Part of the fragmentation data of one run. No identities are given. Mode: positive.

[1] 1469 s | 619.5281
strong (>30%): 619.5281
medium (5-30%): 323.2560
weak (<5%): 617.5464 324.2613

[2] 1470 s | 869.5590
strong (>30%): 869.5596 487.2499
medium (5-30%): 803.5966 592.2665 591.2616 532.2449 531.2414 488.2533 474.2411 473.2337 472.2267 460.2254 459.2555 459.2187 445.2390 444.2307
weak (<5%): 801.5829 517.2245 503.2461 489.2568 489.2288 475.2472 460.2576 458.2466 446.2446 445.2018 430.2136 429.2090

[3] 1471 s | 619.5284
strong (>30%): 619.5285
medium (5-30%): 323.2562
weak (<5%): 617.5449 324.2620

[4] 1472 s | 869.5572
strong (>30%): 869.5589 487.2495
medium (5-30%): 592.2638 591.2612 532.2455 531.2391 488.2524 474.2390 473.2337 472.2266 460.2224 459.2546 459.2178 458.2470 445.2384 444.2307 430.2134 429.2084
weak (<5%): 803.5955 503.2432 489.2571 489.2283 485.2329 475.2460 460.2584 446.2426 443.2233 431.2224

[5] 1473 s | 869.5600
strong (>30%): 869.5594 487.2497
medium (5-30%): 592.2648 591.2621 532.2441 531.2395 488.2536 474.2404 473.2338 472.2258 460.2587 460.2238 459.2553 459.2194 445.2383 444.2309 429.2083
weak (<5%): 517.2238 503.2447 489.2562 489.2276 485.2338 475.2462 461.2320 458.2460 446.2421 431.2215 430.2145

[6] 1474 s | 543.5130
strong (>30%): 543.5114
medium (5-30%): 541.4965

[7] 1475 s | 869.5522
strong (>30%): 869.5593 487.2498
medium (5-30%): 592.2621 591.2612 532.2448 531.2390 489.2277 488.2526 485.2328 475.2436 474.2393 473.2343 472.2245 460.2578 460.2244 459.2538 459.2186 458.2466 445.2380 444.2313 429.2078
weak (<5%): 803.5933 503.2443 490.2338 489.2563 457.2390 446.2428 443.2221

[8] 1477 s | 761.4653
strong (>30%): 761.4642
medium (5-30%): 461.2325 460.2255 459.2170 447.2169 446.2101 445.2029 433.2392 432.1923 431.1871 417.2083
weak (<5%): 701.4412 533.2530 505.2241 474.2409 473.2318 462.2356 446.2477 445.2394 434.2444 432.2294 431.2248 419.2220 403.1921 101.0712

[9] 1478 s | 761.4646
strong (>30%): 761.4644
medium (5-30%): 505.2240 461.2328 460.2256 459.2184 447.2172 446.2090 445.2029 434.2434 433.2387 432.1913 431.1868 417.2078
weak (<5%): 701.4427 533.2549 474.2404 473.2346 462.2370 448.2202 446.2440 445.2384 433.2015 432.2303 431.2233 419.2221 418.2140 404.1989 403.1921

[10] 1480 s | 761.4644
strong (>30%): 761.4650
medium (5-30%): 461.2326 460.2255 459.2180 447.2177 446.2088 445.2029 434.2439 433.2388 432.1925 431.1873 417.2075
weak (<5%): 701.4427 533.2557 505.2238 474.2397 473.2337 462.2365 448.2216 446.2437 445.2386 433.1994 432.2295 431.2231 419.2224 418.2142 405.2073 403.1918

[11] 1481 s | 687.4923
strong (>30%): 685.4364
weak (<5%): 685.6058 685.5728 619.5057 341.2087 323.1992

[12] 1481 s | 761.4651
strong (>30%): 761.4652
medium (5-30%): 505.2254 461.2332 460.2262 459.2188 447.2180 446.2092 445.2037 434.2438 433.2393 432.1931 431.1874 419.2232 417.2080
weak (<5%): 701.4447 533.2567 506.2284 474.2398 473.2349 462.2379 448.2222 446.2455 445.2388 433.2012 432.2307 431.2231 418.2145 403.1926

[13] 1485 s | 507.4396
strong (>30%): 507.4398
weak (<5%): 505.4593

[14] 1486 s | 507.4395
strong (>30%): 507.4392
medium (5-30%): 505.4585

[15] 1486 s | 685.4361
strong (>30%): 685.4371
weak (<5%): 683.5953

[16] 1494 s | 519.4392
strong (>30%): 519.4387
medium (5-30%): 517.3714
weak (<5%): 517.4598

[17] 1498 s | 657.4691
strong (>30%): 590.4835 589.4807
medium (5-30%): 591.4860 90.9770
weak (<5%): 655.6002 655.5641

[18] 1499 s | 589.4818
strong (>30%): 589.4802
weak (<5%): 587.5394 587.5022 333.2405

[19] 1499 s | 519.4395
strong (>30%): 519.4388
medium (5-30%): 517.3710
weak (<5%): 517.4587

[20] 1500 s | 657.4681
strong (>30%): 590.4839 589.4804
medium (5-30%): 591.4871 90.9771
weak (<5%): 655.5629

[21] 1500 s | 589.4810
strong (>30%): 589.4813
medium (5-30%): 587.5391 587.5005

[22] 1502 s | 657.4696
strong (>30%): 590.4847 589.4813
medium (5-30%): 591.4887 90.9769
weak (<5%): 655.5629

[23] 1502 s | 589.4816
strong (>30%): 589.4810
medium (5-30%): 587.5400 587.5005

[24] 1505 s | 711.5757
strong (>30%): 711.5756
weak (<5%): 709.6086

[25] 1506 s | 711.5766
strong (>30%): 711.5757
weak (<5%): 709.6100 636.4551

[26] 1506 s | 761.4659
strong (>30%): 761.4647
medium (5-30%): 701.4442 533.2553 461.2335 460.2262 459.2182 447.2173 446.2097 445.2037 433.2396 431.2225 431.1885 417.2080
weak (<5%): 703.4499 702.4466 505.2241 474.2385 473.2346 462.2363 448.2205 445.2412 434.2448 432.2294 432.1929 419.2239 418.2110 405.2064 403.1913

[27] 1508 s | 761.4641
strong (>30%): 761.4647
medium (5-30%): 701.4425 533.2556 473.2350 462.2368 461.2317 460.2258 459.2180 447.2169 446.2086 445.2380 445.2025 434.2429 433.2393 432.1925 431.1865 418.2122 417.2074
weak (<5%): 702.4457 505.2235 474.2392 446.2441 433.2009 432.2304 431.2217 419.2210 417.1719 403.1929

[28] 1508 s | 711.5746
strong (>30%): 711.5761
medium (5-30%): 636.4523
weak (<5%): 637.4555 595.3775

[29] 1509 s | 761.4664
strong (>30%): 761.4644
medium (5-30%): 701.4435 533.2546 461.2324 460.2263 459.2175 447.2168 446.2093 445.2027 434.2434 433.2388 432.1916 431.2230 431.1875 417.2083
weak (<5%): 702.4462 505.2229 474.2409 473.2322 462.2375 448.2223 446.2437 445.2387 433.2026 432.2301 419.2230 418.2142 403.1920

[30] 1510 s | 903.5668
strong (>30%): 903.5643 461.2318 460.2260 459.2177 445.2021
medium (5-30%): 887.5640 886.5591 885.5535 607.2886 606.2845 575.2665 533.2545 521.2499 520.2455 519.2396 506.2273 505.2232 474.2408 473.2327 462.2344 447.2155 446.2089 434.2458 433.2398 432.2316 431.2238 431.1876 417.2073

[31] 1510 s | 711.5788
strong (>30%): 711.5759
medium (5-30%): 709.5992 637.4553 636.4513 596.3791 595.3760
weak (<5%): 621.4271

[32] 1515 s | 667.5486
strong (>30%): 667.5490

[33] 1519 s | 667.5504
strong (>30%): 667.5491

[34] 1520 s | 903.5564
strong (>30%): 903.5651 662.3069 661.3032 575.2667 487.2501 473.2345 460.2245 459.2188
medium (5-30%): 886.5626 869.5583 663.3096 576.2701 519.2405 516.2494 515.2455 505.2248 488.2534 474.2379 462.2356 461.2314 459.2541 447.2170 446.2081 445.2387 445.2027 444.2313 433.2390 431.1873

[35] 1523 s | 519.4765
strong (>30%): 519.4756
medium (5-30%): 517.3730 235.1673

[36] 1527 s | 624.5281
strong (>30%): 624.5264 623.5225

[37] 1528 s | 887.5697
strong (>30%): 887.5695
medium (5-30%): 533.2542 505.2247 473.2337 462.2367 461.2327 460.2254 459.2190 447.2177 446.2093 445.2037 433.2390 431.1870
weak (<5%): 534.2596 519.2382 506.2265 487.2504 477.2296 474.2398 448.2227 445.2392 434.2447 433.2020 432.2308 432.1935 419.2229 417.2082 405.2077

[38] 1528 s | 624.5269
strong (>30%): 624.5269 623.5230

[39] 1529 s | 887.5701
strong (>30%): 887.5699
medium (5-30%): 533.2557 505.2247 473.2350 462.2368 461.2332 460.2256 459.2189 447.2179 446.2092 445.2028 434.2445 433.2397 432.1926 431.1875
weak (<5%): 534.2597 519.2389 506.2280 487.2504 474.2405 448.2216 445.2390 435.2523 433.2015 431.2232 419.2237 418.2141 417.2079

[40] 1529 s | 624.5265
strong (>30%): 624.5262 623.5231

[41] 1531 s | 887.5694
strong (>30%): 887.5698
medium (5-30%): 533.2552 505.2236 474.2396 473.2336 462.2379 461.2326 460.2251 459.2186 447.2177 446.2088 445.2029 434.2447 433.2387 431.1871
weak (<5%): 534.2582 519.2385 506.2273 487.2496 448.2218 445.2389 435.2521 433.2014 432.2310 432.1926 431.2230 419.2232 417.2076

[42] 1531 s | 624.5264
strong (>30%): 624.5267 623.5232

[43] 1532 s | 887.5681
strong (>30%): 887.5690
medium (5-30%): 533.2553 505.2240 474.2402 473.2339 462.2367 461.2325 460.2251 459.2185 447.2177 446.2091 445.2027 434.2443 433.2386 432.1926 431.1868
weak (<5%): 534.2587 519.2393 506.2270 487.2491 448.2211 445.2387 435.2522 433.2013 432.2294 431.2228 419.2226 417.2070

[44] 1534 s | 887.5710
strong (>30%): 887.5698
medium (5-30%): 533.2557 505.2245 473.2343 462.2373 461.2329 460.2256 459.2189 447.2181 446.2095 445.2032 434.2445 433.2394 432.1931 431.1877
weak (<5%): 871.5699 870.5670 534.2591 519.2393 506.2281 487.2505 474.2398 448.2229 445.2387 433.2013 432.2305 419.2236 417.2081

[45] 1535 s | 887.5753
strong (>30%): 887.5695 460.2256 459.2191
medium (5-30%): 871.5702 870.5671 534.2587 533.2557 505.2244 474.2402 473.2343 462.2372 461.2333 447.2181 446.2092 445.2029 434.2446 433.2393 432.1926 431.1872
weak (<5%): 885.5549 519.2396 506.2280 487.2501 448.2223 445.2391 433.2017 432.2299 417.2079

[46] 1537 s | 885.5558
strong (>30%): 885.5546 871.5705 870.5674 533.2556 461.2331 460.2256 459.2187 445.2026 433.2395
medium (5-30%): 609.2705 591.2621 534.2581 531.2409 519.2402 506.2273 505.2244 487.2513 476.2208 474.2399 473.2343 462.2368 447.2180 446.2094 445.2390 434.2448 432.1930 431.1873 417.2086

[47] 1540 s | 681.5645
strong (>30%): 681.5646

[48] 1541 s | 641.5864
strong (>30%): 641.5858
medium (5-30%): 639.5681

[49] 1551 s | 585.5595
strong (>30%): 585.5596
medium (5-30%): 583.5444

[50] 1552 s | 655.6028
strong (>30%): 655.6003
medium (5-30%): 653.5856

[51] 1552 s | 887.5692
strong (>30%): 885.5555 576.2700 575.2670 473.2344 460.2247 459.2190
medium (5-30%): 887.5650 870.5646 869.5590 577.2728 515.2457 505.2244 488.2546 487.2506 474.2388 461.2322 447.2182 446.2091 445.2388 445.2030 444.2320 444.1948 434.2455 433.2391 432.1934 431.1874 430.2157 417.2076

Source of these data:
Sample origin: Pseudo-nitzschia multistriata
Mass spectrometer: Bruker Daltonics maXis series
Medium: artificial sea water
Material: cell pellet endo-metabolites
Study: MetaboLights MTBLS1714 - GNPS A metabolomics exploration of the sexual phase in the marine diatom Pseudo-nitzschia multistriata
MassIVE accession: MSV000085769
